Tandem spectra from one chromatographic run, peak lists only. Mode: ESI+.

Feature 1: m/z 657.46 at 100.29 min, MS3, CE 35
273.9130/745
403.1386/1578
474.3491/3681
516.7841/2195
531.7874/488
598.4305/9999

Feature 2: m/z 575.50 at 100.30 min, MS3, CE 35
163.1757/889
171.3683/804
175.1438/1074
203.2675/760
217.2865/922
219.2832/754
220.8200/1699
235.4107/1229
239.1651/5576
245.2832/2475
249.3658/734
263.1532/9999
265.4604/1600
301.0946/1406
319.3585/8642
337.4105/1269
343.7447/794
349.4728/629
387.7069/724
455.7250/704
465.5311/665
501.5451/5541

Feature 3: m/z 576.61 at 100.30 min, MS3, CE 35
161.1122/1398
174.9446/3786
203.1266/2771
207.0223/3488
213.4701/1695
221.1022/5620
239.0898/7372
243.0941/1452
245.0774/2030
247.3965/4675
261.0734/2047
263.0765/6074
302.0756/2761
313.3748/2898
317.5293/1383
319.3925/9999
320.3824/2472
335.1243/2519
337.4019/2497
361.5596/1255
483.3175/3444
501.4174/4011

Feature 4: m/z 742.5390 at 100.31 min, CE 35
601.5375/9999

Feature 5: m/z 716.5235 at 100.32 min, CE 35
575.5213/9999

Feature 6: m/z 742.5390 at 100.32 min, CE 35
601.5662/4533
602.5640/9999

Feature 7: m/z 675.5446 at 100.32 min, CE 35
598.4395/645
657.5709/9999

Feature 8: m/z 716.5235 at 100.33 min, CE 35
575.5060/9999
576.4776/732

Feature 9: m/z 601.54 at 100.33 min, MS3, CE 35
178.9926/421
189.1233/421
203.1844/539
220.8847/1138
241.1249/944
245.3561/965
247.2751/2302
263.2359/5082
265.2784/9999
279.1685/694
283.1618/1293
301.2568/753
319.3272/4223
321.3687/1160
339.4139/1094
405.6983/781
509.4273/1450
527.6160/6786
545.5500/1251
565.6182/724

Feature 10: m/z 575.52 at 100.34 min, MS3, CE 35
163.2730/580
175.1815/989
184.9673/575
189.0532/552
199.1490/1763
207.1428/849
221.1796/1695
227.2367/539
237.3262/1185
239.1316/2632
245.2880/2023
247.3302/1164
261.3123/696
263.2605/9999
297.4811/973
313.2059/1604
319.3852/5571
323.5986/731
337.4134/701
501.5944/2566
519.4172/1327
520.1296/543

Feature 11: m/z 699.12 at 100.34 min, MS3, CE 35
219.4565/1249
233.0618/6166
297.0532/2184
311.3532/2457
373.1409/7504
397.4274/4567
404.5476/823
417.2227/6445
460.8588/1543
464.3010/1094
505.1083/2173
588.6890/3527
594.9551/2705
655.2505/9999
681.6822/2095

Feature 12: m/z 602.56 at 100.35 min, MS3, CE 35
189.0473/1044
209.2567/675
215.3900/710
245.3389/2470
247.1877/4502
248.2374/906
249.2099/848
263.2690/7680
264.6165/1199
265.3231/9999
266.5107/1224
301.3102/687
319.3574/6064
320.2849/1634
321.2852/2293
339.5320/873
479.4523/832
481.7189/992
509.3470/790
527.6091/4995
528.6344/1531
545.6270/736

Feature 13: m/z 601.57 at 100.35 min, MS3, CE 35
175.1116/2456
189.2336/876
212.9104/765
217.0754/1567
225.2547/1415
227.3654/1356
245.1276/1950
247.3558/6474
256.1725/1874
263.2433/9999
265.3221/5414
289.0732/804
301.4296/3408
319.5052/7421
321.4386/2190
339.5848/2607
413.2542/802
417.3712/1620
491.4117/761
509.4788/1115
527.6594/2375
546.1492/1507

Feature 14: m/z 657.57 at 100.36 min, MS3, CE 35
184.2981/2295
236.0159/1841
245.7753/616
439.7783/412
474.5082/3300
492.4740/493
598.3990/9999

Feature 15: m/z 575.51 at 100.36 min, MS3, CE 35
175.1329/1304
177.2196/659
187.1879/637
189.0306/499
191.3610/1468
193.0970/1067
221.2010/1230
223.2198/642
237.2097/831
239.1754/6074
245.3159/2607
249.2993/940
263.2383/9999
281.4575/660
301.2013/838
313.3394/715
319.2513/9135
335.3073/1506
337.3804/506
483.7952/623
501.5092/3159
519.4510/1803

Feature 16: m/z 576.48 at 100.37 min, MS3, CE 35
163.2163/846
171.3282/601
175.1992/1001
185.2032/705
187.2864/653
191.2248/1112
219.3970/560
221.0635/826
235.2244/873
237.2467/880
239.1344/6137
245.2907/2829
249.3580/987
263.3237/7514
297.4800/980
301.5822/836
313.3083/567
319.2825/9999
335.3165/871
501.5629/4353
519.6544/1567
557.5244/564

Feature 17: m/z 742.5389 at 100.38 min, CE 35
601.5196/9999

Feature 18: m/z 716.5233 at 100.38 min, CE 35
575.5027/9999
699.1333/401

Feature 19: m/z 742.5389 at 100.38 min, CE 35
601.5438/9999
602.5518/8910

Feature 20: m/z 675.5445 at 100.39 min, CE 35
336.3561/735
457.2128/401
598.5175/508
657.4413/9999
658.3526/470

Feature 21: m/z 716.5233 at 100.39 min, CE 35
575.5029/9999
576.5438/668

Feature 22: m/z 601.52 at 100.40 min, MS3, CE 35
201.2374/463
217.3861/449
245.3371/1011
247.3919/1638
249.2140/734
263.2220/5239
265.3437/9999
303.1498/1009
319.4080/2420
321.4882/1307
323.3184/589
339.2672/1385
431.6382/552
509.6789/1919
527.5925/4807
545.4032/1025

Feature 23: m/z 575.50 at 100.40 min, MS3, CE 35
174.9909/639
177.1182/742
179.1443/702
187.2371/750
189.3777/750
191.1871/1819
201.2479/674
213.3384/993
239.0315/5092
245.3682/2868
256.9565/655
261.2484/710
263.2112/8959
265.3099/2800
277.3704/1565
305.3412/784
313.2349/905
319.2922/9999
335.3106/1063
377.2929/685
501.4633/5195
557.4107/1013

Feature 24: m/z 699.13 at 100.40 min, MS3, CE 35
243.3227/2163
366.0805/923
373.3627/5004
403.0320/1054
416.9218/9999
429.6479/3889
437.2692/612
486.7173/737
504.8676/1832
539.6470/616
622.2393/1244
655.2996/1405

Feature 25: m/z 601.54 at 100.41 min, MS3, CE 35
177.3243/1369
181.2223/521
185.2155/735
189.2187/1202
199.1386/736
204.9835/728
221.2254/521
235.4766/920
247.3224/1771
249.2804/881
257.2014/1383
263.3091/5991
265.3261/8691
273.4483/2595
289.2363/1493
319.2498/9999
320.9421/4411
339.5972/1198
509.4025/698
527.4090/3037
545.6914/1312
574.5777/522

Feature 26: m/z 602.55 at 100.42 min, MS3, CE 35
176.1837/1568
187.0540/2081
189.0061/1590
190.0849/2087
244.3877/1682
246.1152/2431
247.5286/1691
263.0862/2275
264.6764/3198
265.3533/8002
266.2735/7201
301.4331/3659
319.4258/9999
320.4284/4497
321.5261/2639
322.5121/3357
339.5078/2024
399.5583/2883
510.8308/2012
527.8373/2456
528.5400/2115
546.5248/2607

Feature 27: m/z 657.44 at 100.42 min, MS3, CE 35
184.3335/890
235.1163/493
318.3696/540
474.6078/3942
598.3869/9999

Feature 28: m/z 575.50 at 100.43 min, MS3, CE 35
165.2480/787
175.1066/868
176.9171/588
178.8450/807
217.3538/610
221.1536/739
237.1766/1127
239.1329/6767
243.2723/953
245.2712/1865
249.2020/1733
263.2159/9999
297.1577/853
301.4211/879
313.3794/1943
319.2956/9457
335.3963/691
361.4273/839
431.6427/703
483.4367/2246
501.5294/4106
519.5238/1211

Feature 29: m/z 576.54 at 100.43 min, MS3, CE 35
175.1076/807
177.3151/488
187.1146/1523
189.2478/875
217.1890/579
221.1758/1692
239.1050/5170
245.2820/2727
249.0467/506
255.2878/586
263.2115/8466
264.3209/1025
275.3594/591
301.2901/2247
313.3147/1941
319.3652/9999
320.3333/1179
361.6334/1210
483.5679/1053
501.6025/5693
502.7661/577
519.5920/2780

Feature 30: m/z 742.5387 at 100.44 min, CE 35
601.5570/814
603.1407/5488
603.7556/9999

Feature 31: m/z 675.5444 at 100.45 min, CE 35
419.5165/773
467.2889/979
493.7237/818
550.9437/434
591.4097/1482
598.3191/617
644.4255/426
657.4941/9999
658.5189/3689

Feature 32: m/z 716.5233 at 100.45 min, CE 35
575.4971/756
576.6487/3327
577.6548/9999
701.0953/793

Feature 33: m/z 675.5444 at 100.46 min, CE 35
215.0836/1291
286.9887/941
421.3900/594
423.1841/924
448.1923/684
463.5670/682
479.4167/915
494.4100/738
544.4711/557
547.2620/701
551.0967/2323
562.4719/773
563.3817/934
577.6283/2326
589.5021/2213
591.2160/3471
600.4532/1327
605.2870/580
610.3964/984
658.4127/3833
659.5489/9999
660.3570/558

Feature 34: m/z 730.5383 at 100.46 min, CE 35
575.4702/424
589.5030/9999

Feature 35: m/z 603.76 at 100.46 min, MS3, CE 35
175.2509/696
189.0822/920
199.2538/735
246.2848/2435
247.0535/4519
263.2478/2759
265.2805/9999
266.2033/1571
267.2961/1368
320.3257/4751
321.3195/3466
323.2611/773
339.2596/2910
341.5751/845
389.5332/624
493.7352/1175
512.6621/440
528.3258/1777
529.6362/951
547.7249/624

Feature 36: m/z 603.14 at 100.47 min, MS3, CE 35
181.9673/449
191.1476/451
192.8615/593
238.4311/879
247.3847/4443
248.2050/821
263.8138/1660
265.1431/9999
266.3953/1616
285.5321/656
319.2064/2871
320.3380/1327
321.4001/1467
322.2768/1706
339.3420/3579
340.4495/745
395.3797/438
511.6938/716
529.6850/3320
547.4524/861

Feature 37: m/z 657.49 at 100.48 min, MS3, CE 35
184.0078/2458
250.3039/5444
474.2868/2749
598.6141/9999

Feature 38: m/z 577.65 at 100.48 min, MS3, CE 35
194.4842/2553
214.0974/2322
219.4638/2287
237.9029/1610
238.9848/3894
240.0856/7607
245.2858/2844
247.4167/1587
263.2182/9999
264.5031/4877
265.3336/9091
299.0260/3567
313.2684/4536
319.4109/3134
320.1513/2778
321.4153/5419
361.4941/3518
387.8819/1839
483.6973/1866
503.6932/1726
521.6436/4465
541.5121/2986

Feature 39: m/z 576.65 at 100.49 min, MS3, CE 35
177.1400/2539
186.4092/2074
188.2828/1859
228.4135/1714
237.4900/3435
239.1973/3252
240.0721/7572
241.6776/1692
246.2956/3820
249.2058/3103
257.3568/2002
263.5014/7382
264.3152/5004
313.5703/4336
314.2553/2956
319.5206/9999
320.3185/8559
439.7001/2759
484.7873/2868
501.5355/3374
502.5053/2746
520.6483/2403

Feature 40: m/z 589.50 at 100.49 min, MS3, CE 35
185.2892/541
187.0448/579
190.8160/576
199.1210/977
201.4021/692
231.9245/493
245.1414/3386
249.3393/459
253.1366/3947
261.3709/1107
263.3948/9999
271.2979/453
277.3366/1006
283.1844/843
313.4312/1103
319.4861/8153
321.1550/901
327.3103/2422
497.7114/2214
515.5983/5449
533.8474/1328
571.7127/782

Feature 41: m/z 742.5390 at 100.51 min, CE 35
601.5676/763
602.7769/1684
603.5738/9999

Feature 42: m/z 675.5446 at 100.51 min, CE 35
199.2384/409
591.1928/514
598.5458/969
657.4258/9999
658.5208/2671

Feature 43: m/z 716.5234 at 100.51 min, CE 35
575.6243/908
576.6793/4646
577.6360/9999

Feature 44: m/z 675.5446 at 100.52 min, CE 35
213.2672/944
287.2122/721
323.3439/680
333.1641/442
385.4285/485
423.3331/516
450.3392/421
467.9987/1149
479.2969/626
519.2996/420
533.7516/410
562.0414/622
571.3405/755
574.4946/475
584.5369/1260
589.4887/3037
591.4127/3593
599.4848/1675
609.1870/822
658.5186/9999
659.6025/6938
660.4415/1095

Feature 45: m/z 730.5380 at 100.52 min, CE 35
580.5960/715
589.5859/9999
699.2438/521

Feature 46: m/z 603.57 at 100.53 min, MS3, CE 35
187.0161/1067
191.3386/2091
245.3524/5825
247.3008/1363
248.2520/1719
262.9323/1246
264.2508/1925
265.4476/9999
266.2938/3274
267.2301/2693
289.4370/1649
293.3899/1066
319.5251/2661
320.7721/3313
339.5081/3130
341.5636/3371
347.3134/1662
397.9605/3130
416.5529/3547
441.5666/1662
511.9147/3335
529.5455/3105

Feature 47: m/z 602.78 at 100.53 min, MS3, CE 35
176.4180/3435
177.3244/3093
189.0042/1854
199.3689/2951
206.2782/2284
207.6090/3435
245.4375/5322
246.2441/1877
248.4392/6220
263.5342/7123
265.3229/6450
303.2366/3291
315.5961/8031
321.3604/7338
323.5109/5053
325.4132/7734
371.3646/4990
414.4250/9999
434.7379/4008
511.0550/8124
529.4631/4001
547.4781/2406

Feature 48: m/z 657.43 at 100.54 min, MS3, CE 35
183.9404/2573
191.4081/561
258.5953/1100
264.3702/756
280.3905/813
474.4229/9999
598.2701/7621
598.9324/573

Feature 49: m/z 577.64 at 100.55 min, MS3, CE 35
171.2293/2925
174.7777/5878
187.0960/5805
189.0073/3823
219.4475/5844
221.9579/2224
237.3215/7060
239.1230/5742
240.1563/4563
246.1346/5263
247.3656/3789
257.4194/5790
263.2328/4936
264.2215/3415
265.3232/9999
296.1435/3108
303.5548/3803
319.4098/8188
320.2595/7758
321.4493/2101
502.6209/2656
503.6010/8837

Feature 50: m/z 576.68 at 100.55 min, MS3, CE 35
178.1744/1871
182.1865/4392
237.6385/3845
240.2735/4389
243.5367/2392
244.9494/5869
247.4025/2956
290.9711/944
319.3077/9999
484.8438/4543
504.0502/2614
537.0040/1457

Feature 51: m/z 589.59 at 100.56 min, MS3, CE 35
175.1423/1337
181.0553/1072
185.5044/431
188.9423/699
224.0344/607
245.3121/1872
247.3773/1244
251.7410/500
253.0363/4419
263.2184/4807
265.5562/446
277.2512/707
313.4930/665
317.4194/726
319.4210/9999
327.3046/2712
375.4094/1738
403.4929/994
479.9424/1010
497.5583/1747
515.7985/2329

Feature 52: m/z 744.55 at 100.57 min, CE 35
601.4962/720
602.5599/3366
603.5865/9999

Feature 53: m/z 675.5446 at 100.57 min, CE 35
598.5375/460
657.5246/9999
658.5104/986
659.2833/420

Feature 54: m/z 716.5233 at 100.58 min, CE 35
576.4421/9999
577.5294/2817

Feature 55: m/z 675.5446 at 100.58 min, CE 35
215.0234/697
365.9571/801
393.1814/541
444.0355/521
449.3392/871
465.4844/867
468.1082/425
477.3348/901
494.7310/547
511.3407/400
547.4977/462
575.2358/556
577.3932/1535
589.6027/1482
591.2939/1167
621.1070/588
634.3632/452
658.5532/2052
659.6284/9999

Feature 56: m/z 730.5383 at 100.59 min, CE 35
589.5255/9999

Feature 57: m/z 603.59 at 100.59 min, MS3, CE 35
176.9931/1549
178.9712/1028
216.3312/968
247.1364/6113
248.2840/2778
249.4321/1323
256.2917/1039
263.2814/2737
264.6470/7006
265.3370/9999
266.5348/4333
302.4549/872
305.5167/2491
320.3861/3928
321.3024/8769
323.6031/1251
339.4619/6811
340.2662/3042
419.7106/1922
421.3422/1251
493.5529/1163
529.6268/2671

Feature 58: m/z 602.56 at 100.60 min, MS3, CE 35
231.0096/2065
263.0351/4860
264.1582/8935
265.1339/6406
266.5141/4519
319.4120/9999
337.4473/8095
380.5233/2827
399.3027/2054
433.6321/9032
528.8177/3169

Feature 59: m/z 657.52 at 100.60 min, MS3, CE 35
183.8937/5703
236.4987/2169
474.4528/9999
598.1171/2571
598.7880/3982

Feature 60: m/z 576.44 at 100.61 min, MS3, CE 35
178.0894/2580
207.1147/2193
235.1226/1761
235.8795/1899
238.2501/1071
242.9625/3049
262.0244/2340
263.1723/9999
278.1663/1910
319.4461/3459
343.3068/3513
502.2607/8759
502.9647/3508

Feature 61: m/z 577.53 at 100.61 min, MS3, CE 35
203.2797/1086
228.0760/1080
237.1209/1334
239.0806/2651
239.9122/2340
245.2276/1700
263.2827/9696
264.3677/6152
265.4464/2934
267.0719/1710
277.4571/1362
278.3135/2120
313.4622/2242
314.4885/1786
319.2969/4863
320.5095/9999
338.4444/1763
348.3990/1106
362.7085/1300
502.5738/8373
503.6400/2666
520.6923/1208

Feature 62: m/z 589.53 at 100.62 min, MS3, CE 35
171.2716/1629
175.0257/4008
215.1960/1210
227.3068/1938
235.2388/2084
237.1143/4567
245.5988/1568
253.2307/5151
255.2637/1444
262.7674/6215
263.3868/9999
265.5219/2322
271.6208/1055
279.3302/2671
301.3405/1937
313.1229/2020
319.4143/9335
327.2636/3166
363.3207/1651
383.6594/1153
445.8620/1444
515.6087/9037

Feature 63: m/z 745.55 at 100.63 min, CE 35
602.6476/1048
603.7847/2367
604.5856/9999

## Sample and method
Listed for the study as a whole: food metagenome, blank sample
Mass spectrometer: LTQ-FT (Thermo Fisher Scientific)
Sample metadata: food: Cheeses (processed); organism: food metagenome
Title: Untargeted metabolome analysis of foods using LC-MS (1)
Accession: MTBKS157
